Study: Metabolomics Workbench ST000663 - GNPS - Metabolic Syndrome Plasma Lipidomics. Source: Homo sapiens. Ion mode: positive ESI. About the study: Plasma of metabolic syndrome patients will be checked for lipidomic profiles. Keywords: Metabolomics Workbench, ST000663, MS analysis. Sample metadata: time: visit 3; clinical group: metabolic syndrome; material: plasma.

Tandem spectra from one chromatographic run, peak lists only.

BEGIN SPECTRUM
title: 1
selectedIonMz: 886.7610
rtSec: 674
m/z 165.0909 intensiteit 0.144
m/z 179.1080 intensiteit 0.009
m/z 429.3695 intensiteit 0.129
m/z 429.4001 intensiteit 0.013
m/z 456.3868 intensiteit 0.027
m/z 457.3957 intensiteit 0.009
m/z 458.4012 intensiteit 0.032
m/z 587.5630 intensiteit 0.007
m/z 589.5276 intensiteit 0.010
m/z 773.3274 intensiteit 0.011
m/z 843.7441 intensiteit 0.020
m/z 843.8036 intensiteit 0.009
m/z 886.7603 intensiteit 1.000
END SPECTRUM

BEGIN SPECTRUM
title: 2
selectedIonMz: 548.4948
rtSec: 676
m/z 107.0462 intensiteit 0.067
m/z 107.0531 intensiteit 0.141
m/z 133.0876 intensiteit 0.020
m/z 149.0598 intensiteit 0.412
m/z 163.1072 intensiteit 0.023
m/z 163.1180 intensiteit 0.023
m/z 167.0708 intensiteit 0.517
m/z 419.3507 intensiteit 1.000
m/z 451.3400 intensiteit 0.075
m/z 451.3625 intensiteit 0.226
m/z 468.3780 intensiteit 0.128
m/z 468.4002 intensiteit 0.512
m/z 475.4175 intensiteit 0.697
m/z 489.2584 intensiteit 0.118
m/z 531.3061 intensiteit 0.123
m/z 531.3939 intensiteit 0.123
m/z 531.4176 intensiteit 0.041
m/z 548.4943 intensiteit 0.083
END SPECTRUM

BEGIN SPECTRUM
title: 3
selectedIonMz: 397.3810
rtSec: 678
m/z 147.1134 intensiteit 0.062
m/z 149.0258 intensiteit 0.083
m/z 149.1321 intensiteit 0.021
m/z 161.1354 intensiteit 0.141
m/z 203.1829 intensiteit 0.024
m/z 216.9451 intensiteit 0.100
m/z 217.1928 intensiteit 0.025
m/z 229.1909 intensiteit 0.026
m/z 247.2346 intensiteit 0.027
m/z 397.3770 intensiteit 1.000
END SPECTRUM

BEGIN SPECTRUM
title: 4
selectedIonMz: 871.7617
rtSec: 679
m/z 161.1288 intensiteit 0.006
m/z 215.1799 intensiteit 0.007
m/z 243.2101 intensiteit 0.014
m/z 259.2392 intensiteit 0.010
m/z 323.2403 intensiteit 0.023
m/z 369.3485 intensiteit 0.234
m/z 383.2472 intensiteit 0.043
m/z 579.5201 intensiteit 0.021
m/z 601.5204 intensiteit 0.041
m/z 751.5436 intensiteit 0.008
m/z 751.5884 intensiteit 0.165
m/z 769.6017 intensiteit 0.096
m/z 769.6284 intensiteit 0.013
m/z 784.5688 intensiteit 0.014
m/z 784.5869 intensiteit 0.007
m/z 811.4955 intensiteit 0.009
m/z 811.5869 intensiteit 0.052
m/z 811.6121 intensiteit 0.062
m/z 811.6416 intensiteit 0.056
m/z 871.7683 intensiteit 1.000
END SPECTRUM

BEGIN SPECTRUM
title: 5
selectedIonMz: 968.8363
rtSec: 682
m/z 175.1531 intensiteit 0.035
m/z 369.3478 intensiteit 0.115
m/z 391.3927 intensiteit 0.073
m/z 575.5035 intensiteit 0.071
m/z 599.4999 intensiteit 0.095
m/z 599.5205 intensiteit 0.039
m/z 601.5134 intensiteit 0.034
m/z 603.5112 intensiteit 0.043
m/z 603.5333 intensiteit 0.194
m/z 623.5742 intensiteit 0.140
m/z 647.5801 intensiteit 0.041
m/z 669.5523 intensiteit 0.103
m/z 669.5782 intensiteit 0.160
m/z 669.6176 intensiteit 0.309
m/z 671.5826 intensiteit 0.423
m/z 671.6323 intensiteit 1.000
m/z 673.6371 intensiteit 0.051
m/z 673.6502 intensiteit 0.033
m/z 695.6010 intensiteit 0.141
m/z 697.6424 intensiteit 0.037
m/z 951.8675 intensiteit 0.378
m/z 951.9083 intensiteit 0.037
END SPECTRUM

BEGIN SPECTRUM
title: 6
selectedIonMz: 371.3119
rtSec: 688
m/z 59.0617 intensiteit 0.182
m/z 83.0824 intensiteit 0.102
m/z 88.1063 intensiteit 0.035
m/z 111.0404 intensiteit 0.131
m/z 161.1270 intensiteit 0.142
m/z 162.1371 intensiteit 0.143
m/z 166.9599 intensiteit 0.145
m/z 176.1519 intensiteit 0.050
m/z 249.2402 intensiteit 0.059
m/z 268.9662 intensiteit 0.265
m/z 268.9762 intensiteit 1.000
END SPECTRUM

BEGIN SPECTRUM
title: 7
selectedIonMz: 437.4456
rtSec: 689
m/z 88.1135 intensiteit 0.433
m/z 125.0115 intensiteit 0.032
m/z 149.0226 intensiteit 0.150
m/z 256.9648 intensiteit 0.748
m/z 256.9790 intensiteit 0.438
m/z 274.9745 intensiteit 1.000
m/z 316.9906 intensiteit 0.201
m/z 323.1128 intensiteit 0.152
m/z 329.0258 intensiteit 0.103
m/z 350.3381 intensiteit 0.053
m/z 375.2237 intensiteit 0.365
m/z 377.2032 intensiteit 0.329
m/z 392.2859 intensiteit 0.168
END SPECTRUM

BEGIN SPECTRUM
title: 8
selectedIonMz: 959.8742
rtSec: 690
m/z 577.5161 intensiteit 0.079
m/z 578.5171 intensiteit 0.143
m/z 579.5202 intensiteit 0.021
m/z 601.5219 intensiteit 0.029
m/z 606.5417 intensiteit 0.022
m/z 657.5826 intensiteit 0.061
m/z 658.5792 intensiteit 0.040
m/z 659.5913 intensiteit 0.052
m/z 659.6354 intensiteit 0.031
m/z 660.6042 intensiteit 0.050
m/z 672.5099 intensiteit 0.106
m/z 685.6086 intensiteit 0.062
m/z 686.6028 intensiteit 0.051
m/z 686.6207 intensiteit 0.066
m/z 686.6318 intensiteit 0.016
m/z 722.4716 intensiteit 0.016
m/z 804.4946 intensiteit 0.034
m/z 942.7386 intensiteit 0.027
m/z 942.7777 intensiteit 0.158
m/z 942.8113 intensiteit 0.238
m/z 942.8370 intensiteit 0.080
m/z 959.8776 intensiteit 1.000
END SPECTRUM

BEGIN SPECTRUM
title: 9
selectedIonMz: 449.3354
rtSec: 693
m/z 59.0645 intensiteit 1.000
m/z 300.9893 intensiteit 0.035
m/z 301.0138 intensiteit 0.035
m/z 389.1665 intensiteit 0.079
m/z 431.0570 intensiteit 0.124
m/z 449.3400 intensiteit 0.888
END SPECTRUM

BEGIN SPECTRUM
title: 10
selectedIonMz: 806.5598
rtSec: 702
m/z 184.0721 intensiteit 0.144
m/z 399.2804 intensiteit 0.028
m/z 681.2992 intensiteit 0.015
m/z 721.4539 intensiteit 0.038
m/z 721.4833 intensiteit 0.028
m/z 743.4484 intensiteit 0.106
m/z 789.4806 intensiteit 0.020
m/z 806.5660 intensiteit 1.000
END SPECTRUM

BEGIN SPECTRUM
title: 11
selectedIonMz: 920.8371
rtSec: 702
m/z 367.3347 intensiteit 0.030
m/z 369.3469 intensiteit 0.032
m/z 623.5709 intensiteit 1.000
m/z 647.5732 intensiteit 0.144
m/z 920.8390 intensiteit 0.438
END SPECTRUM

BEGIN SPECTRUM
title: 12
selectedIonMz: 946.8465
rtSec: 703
m/z 369.3491 intensiteit 0.041
m/z 623.5813 intensiteit 0.029
m/z 647.5758 intensiteit 0.328
m/z 649.5858 intensiteit 1.000
m/z 673.5925 intensiteit 0.024
m/z 946.8558 intensiteit 0.824
END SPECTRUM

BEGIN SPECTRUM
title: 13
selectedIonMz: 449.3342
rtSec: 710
m/z 59.0627 intensiteit 1.000
m/z 88.1135 intensiteit 0.047
m/z 226.9274 intensiteit 0.033
m/z 231.0631 intensiteit 0.044
m/z 284.9341 intensiteit 0.037
m/z 284.9954 intensiteit 0.097
m/z 344.9766 intensiteit 0.054
m/z 359.0069 intensiteit 0.068
m/z 369.2960 intensiteit 0.042
m/z 388.9744 intensiteit 0.028
m/z 389.0218 intensiteit 0.028
m/z 389.0468 intensiteit 0.028
END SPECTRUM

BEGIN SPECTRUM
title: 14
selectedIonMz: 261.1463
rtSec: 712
m/z 54.9924 intensiteit 0.175
m/z 98.9766 intensiteit 1.000
m/z 99.9756 intensiteit 0.189
m/z 99.9829 intensiteit 0.135
m/z 100.9599 intensiteit 0.054
m/z 106.9541 intensiteit 0.056
m/z 116.9865 intensiteit 0.029
m/z 140.0004 intensiteit 0.215
m/z 141.0081 intensiteit 0.288
m/z 141.0387 intensiteit 0.128
m/z 158.0145 intensiteit 0.102
m/z 159.0000 intensiteit 0.323
m/z 159.0313 intensiteit 0.357
m/z 159.9993 intensiteit 0.222
m/z 174.9787 intensiteit 0.143
m/z 226.1567 intensiteit 0.122
END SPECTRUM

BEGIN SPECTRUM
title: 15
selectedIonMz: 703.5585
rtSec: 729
m/z 184.0727 intensiteit 0.049
m/z 247.1307 intensiteit 0.038
m/z 281.0488 intensiteit 0.008
m/z 317.2082 intensiteit 0.038
m/z 335.2180 intensiteit 0.060
m/z 355.0710 intensiteit 0.023
m/z 356.0680 intensiteit 0.036
m/z 371.1024 intensiteit 0.023
m/z 372.0988 intensiteit 0.026
m/z 429.0914 intensiteit 0.013
m/z 430.0880 intensiteit 0.025
m/z 445.1233 intensiteit 0.009
m/z 446.1182 intensiteit 0.026
m/z 563.4402 intensiteit 0.035
m/z 603.4774 intensiteit 0.015
m/z 614.4603 intensiteit 0.040
m/z 615.4727 intensiteit 0.250
m/z 632.4767 intensiteit 0.027
m/z 668.1837 intensiteit 0.012
m/z 685.5503 intensiteit 0.156
m/z 686.5616 intensiteit 0.024
m/z 703.5597 intensiteit 1.000
END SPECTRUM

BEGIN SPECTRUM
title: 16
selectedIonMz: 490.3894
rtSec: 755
m/z 88.1114 intensiteit 0.042
m/z 100.1125 intensiteit 0.210
m/z 102.1285 intensiteit 0.030
m/z 371.2427 intensiteit 1.000
m/z 371.2671 intensiteit 0.038
m/z 455.3227 intensiteit 0.128
m/z 473.2533 intensiteit 0.043
m/z 490.3948 intensiteit 0.265
END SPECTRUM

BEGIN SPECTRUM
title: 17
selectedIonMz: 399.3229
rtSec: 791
m/z 88.1145 intensiteit 0.036
m/z 98.9757 intensiteit 0.023
m/z 173.0979 intensiteit 0.066
m/z 180.9799 intensiteit 0.057
m/z 199.0707 intensiteit 0.060
m/z 252.9626 intensiteit 0.025
m/z 256.9631 intensiteit 0.376
m/z 274.9732 intensiteit 0.061
m/z 299.1599 intensiteit 0.050
m/z 301.1393 intensiteit 0.020
m/z 319.1905 intensiteit 0.028
m/z 338.9664 intensiteit 0.900
m/z 339.0270 intensiteit 0.021
m/z 339.1522 intensiteit 0.125
m/z 356.9814 intensiteit 0.172
m/z 358.1501 intensiteit 0.022
m/z 381.3144 intensiteit 0.311
m/z 382.2021 intensiteit 0.034
m/z 399.3236 intensiteit 1.000
END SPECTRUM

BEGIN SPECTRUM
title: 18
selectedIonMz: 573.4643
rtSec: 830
m/z 59.0634 intensiteit 0.293
m/z 88.1159 intensiteit 0.023
m/z 182.1886 intensiteit 0.029
m/z 183.1906 intensiteit 0.050
m/z 413.2660 intensiteit 0.050
m/z 415.2711 intensiteit 0.100
m/z 513.1891 intensiteit 0.028
m/z 513.2186 intensiteit 0.139
m/z 513.2562 intensiteit 0.056
m/z 556.3335 intensiteit 0.145
m/z 573.4656 intensiteit 1.000
END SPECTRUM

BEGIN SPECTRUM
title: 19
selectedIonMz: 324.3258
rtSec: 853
m/z 86.0967 intensiteit 0.017
m/z 88.1132 intensiteit 0.065
m/z 98.9764 intensiteit 0.022
m/z 102.1286 intensiteit 0.046
m/z 115.0752 intensiteit 0.009
m/z 116.9680 intensiteit 0.161
m/z 134.9782 intensiteit 0.021
m/z 159.0336 intensiteit 0.018
m/z 195.0354 intensiteit 0.352
m/z 237.0824 intensiteit 0.430
m/z 247.2427 intensiteit 0.025
m/z 262.9835 intensiteit 0.019
m/z 263.9812 intensiteit 0.037
m/z 289.1723 intensiteit 0.029
m/z 289.2000 intensiteit 0.011
m/z 289.2462 intensiteit 0.023
m/z 307.1683 intensiteit 0.017
m/z 307.2623 intensiteit 0.058
m/z 324.3251 intensiteit 1.000
END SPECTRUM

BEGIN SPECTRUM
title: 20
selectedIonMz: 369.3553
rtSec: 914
m/z 135.1159 intensiteit 0.024
m/z 147.1160 intensiteit 0.034
m/z 161.1349 intensiteit 0.032
m/z 164.9536 intensiteit 0.221
m/z 182.9639 intensiteit 0.084
m/z 192.9599 intensiteit 0.093
m/z 221.0065 intensiteit 0.035
m/z 266.9787 intensiteit 1.000
m/z 287.2737 intensiteit 0.023
m/z 309.0600 intensiteit 0.032
m/z 311.1261 intensiteit 0.047
m/z 327.0764 intensiteit 0.048
m/z 352.1946 intensiteit 0.041
m/z 369.3503 intensiteit 0.564
END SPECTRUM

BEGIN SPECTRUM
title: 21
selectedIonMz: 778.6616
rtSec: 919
m/z 209.0103 intensiteit 0.029
m/z 221.0470 intensiteit 0.109
m/z 237.0421 intensiteit 0.087
m/z 239.0591 intensiteit 0.024
m/z 253.0377 intensiteit 0.029
m/z 461.2903 intensiteit 0.030
m/z 473.3294 intensiteit 0.139
m/z 479.2993 intensiteit 0.035
m/z 489.3192 intensiteit 0.027
m/z 491.3367 intensiteit 0.183
m/z 507.3357 intensiteit 0.030
m/z 725.6081 intensiteit 0.052
m/z 731.5803 intensiteit 0.042
m/z 743.6176 intensiteit 1.000
m/z 760.6486 intensiteit 0.021
m/z 761.6273 intensiteit 0.274
m/z 778.6539 intensiteit 0.747
END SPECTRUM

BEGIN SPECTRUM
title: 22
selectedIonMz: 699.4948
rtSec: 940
m/z 120.9675 intensiteit 0.008
m/z 309.1324 intensiteit 0.015
m/z 579.5325 intensiteit 0.218
m/z 601.5157 intensiteit 0.278
m/z 699.4911 intensiteit 1.000
END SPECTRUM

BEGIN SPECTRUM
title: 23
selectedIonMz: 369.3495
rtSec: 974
m/z 161.1344 intensiteit 0.029
m/z 164.9542 intensiteit 0.246
m/z 178.9599 intensiteit 0.025
m/z 182.9642 intensiteit 0.092
m/z 192.9600 intensiteit 0.088
m/z 221.0073 intensiteit 0.037
m/z 266.9789 intensiteit 1.000
m/z 311.1247 intensiteit 0.034
m/z 327.0751 intensiteit 0.041
m/z 334.2849 intensiteit 0.020
m/z 369.3497 intensiteit 0.361
END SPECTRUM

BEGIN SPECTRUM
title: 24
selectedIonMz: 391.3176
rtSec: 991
m/z 71.0873 intensiteit 0.029
m/z 113.1329 intensiteit 0.023
m/z 149.0234 intensiteit 1.000
m/z 167.0336 intensiteit 0.128
m/z 279.1578 intensiteit 0.071
END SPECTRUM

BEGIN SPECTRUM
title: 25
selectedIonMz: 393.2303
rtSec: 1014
m/z 57.0714 intensiteit 0.030
m/z 71.0880 intensiteit 0.061
m/z 113.1326 intensiteit 0.033
m/z 121.0281 intensiteit 0.027
m/z 122.0311 intensiteit 0.026
m/z 149.0229 intensiteit 1.000
m/z 150.0263 intensiteit 0.852
m/z 151.0280 intensiteit 0.515
m/z 167.0331 intensiteit 0.111
m/z 168.0380 intensiteit 0.090
m/z 169.0383 intensiteit 0.081
m/z 271.9404 intensiteit 0.023
m/z 272.9366 intensiteit 0.094
m/z 279.1550 intensiteit 0.031
m/z 280.1618 intensiteit 0.067
m/z 281.1638 intensiteit 0.088
m/z 290.9474 intensiteit 0.041
m/z 332.9551 intensiteit 0.034
m/z 333.0219 intensiteit 0.034
END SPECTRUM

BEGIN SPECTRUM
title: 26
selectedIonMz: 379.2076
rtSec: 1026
m/z 80.9501 intensiteit 0.052
m/z 98.9767 intensiteit 0.048
m/z 149.0227 intensiteit 0.254
m/z 172.9417 intensiteit 0.108
m/z 198.9577 intensiteit 0.055
m/z 214.9524 intensiteit 1.000
m/z 232.9684 intensiteit 0.192
m/z 256.9656 intensiteit 0.186
m/z 257.0022 intensiteit 0.093
m/z 258.9328 intensiteit 0.086
m/z 258.9628 intensiteit 0.280
m/z 258.9897 intensiteit 0.062
m/z 260.9752 intensiteit 0.047
m/z 274.9819 intensiteit 0.064
m/z 275.0177 intensiteit 0.160
m/z 292.9568 intensiteit 0.050
m/z 300.8868 intensiteit 0.185
m/z 318.9618 intensiteit 0.069
m/z 318.9795 intensiteit 0.035
m/z 318.9981 intensiteit 0.069
m/z 319.0198 intensiteit 0.086
m/z 379.2115 intensiteit 0.075
END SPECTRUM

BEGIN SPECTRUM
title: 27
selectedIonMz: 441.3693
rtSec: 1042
m/z 59.0638 intensiteit 0.106
m/z 88.1124 intensiteit 0.836
m/z 172.9410 intensiteit 0.323
m/z 216.9459 intensiteit 0.181
m/z 232.9965 intensiteit 0.328
m/z 234.9932 intensiteit 0.188
m/z 256.9978 intensiteit 0.074
m/z 260.9608 intensiteit 0.298
m/z 261.0254 intensiteit 0.050
m/z 276.9276 intensiteit 0.051
m/z 276.9475 intensiteit 0.204
m/z 294.9519 intensiteit 0.211
m/z 298.9594 intensiteit 0.425
m/z 321.0081 intensiteit 0.165
m/z 321.2134 intensiteit 0.440
m/z 339.2220 intensiteit 0.170
m/z 364.1979 intensiteit 0.293
m/z 380.9547 intensiteit 0.839
m/z 381.1199 intensiteit 0.180
m/z 383.3118 intensiteit 0.421
m/z 399.0391 intensiteit 0.184
m/z 441.3754 intensiteit 1.000
END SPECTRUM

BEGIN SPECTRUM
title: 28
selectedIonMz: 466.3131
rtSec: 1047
m/z 88.1125 intensiteit 1.000
m/z 225.0542 intensiteit 0.409
m/z 257.0341 intensiteit 0.238
m/z 275.9370 intensiteit 0.556
m/z 301.8964 intensiteit 0.344
m/z 301.9568 intensiteit 0.388
m/z 303.9314 intensiteit 0.302
m/z 343.0138 intensiteit 0.275
m/z 361.9844 intensiteit 0.236
m/z 365.1409 intensiteit 0.331
m/z 381.2857 intensiteit 0.339
m/z 386.2879 intensiteit 0.244
m/z 405.8693 intensiteit 0.749
m/z 405.9432 intensiteit 0.499
m/z 406.0040 intensiteit 0.599
m/z 406.0267 intensiteit 0.349
m/z 423.9505 intensiteit 0.204
m/z 425.1320 intensiteit 0.332
m/z 425.2912 intensiteit 0.204
m/z 431.0941 intensiteit 0.386
m/z 433.0934 intensiteit 0.413
m/z 449.1110 intensiteit 0.289
END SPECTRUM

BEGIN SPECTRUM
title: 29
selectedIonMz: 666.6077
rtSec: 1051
m/z 147.1169 intensiteit 0.023
m/z 369.3516 intensiteit 1.000
m/z 649.5428 intensiteit 0.111
m/z 649.5802 intensiteit 0.020
m/z 666.6154 intensiteit 0.191
END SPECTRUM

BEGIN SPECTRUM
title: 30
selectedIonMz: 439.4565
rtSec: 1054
m/z 59.0658 intensiteit 0.023
m/z 88.1135 intensiteit 1.000
m/z 102.1285 intensiteit 0.340
m/z 214.9555 intensiteit 0.177
m/z 239.1523 intensiteit 0.062
m/z 256.9649 intensiteit 0.185
m/z 274.9745 intensiteit 0.050
m/z 318.9822 intensiteit 0.233
m/z 319.1961 intensiteit 0.072
m/z 336.9778 intensiteit 0.055
m/z 338.0941 intensiteit 0.249
m/z 352.1040 intensiteit 0.189
m/z 352.3584 intensiteit 0.217
m/z 357.1992 intensiteit 0.038
m/z 398.2878 intensiteit 0.040
m/z 422.3499 intensiteit 0.289
END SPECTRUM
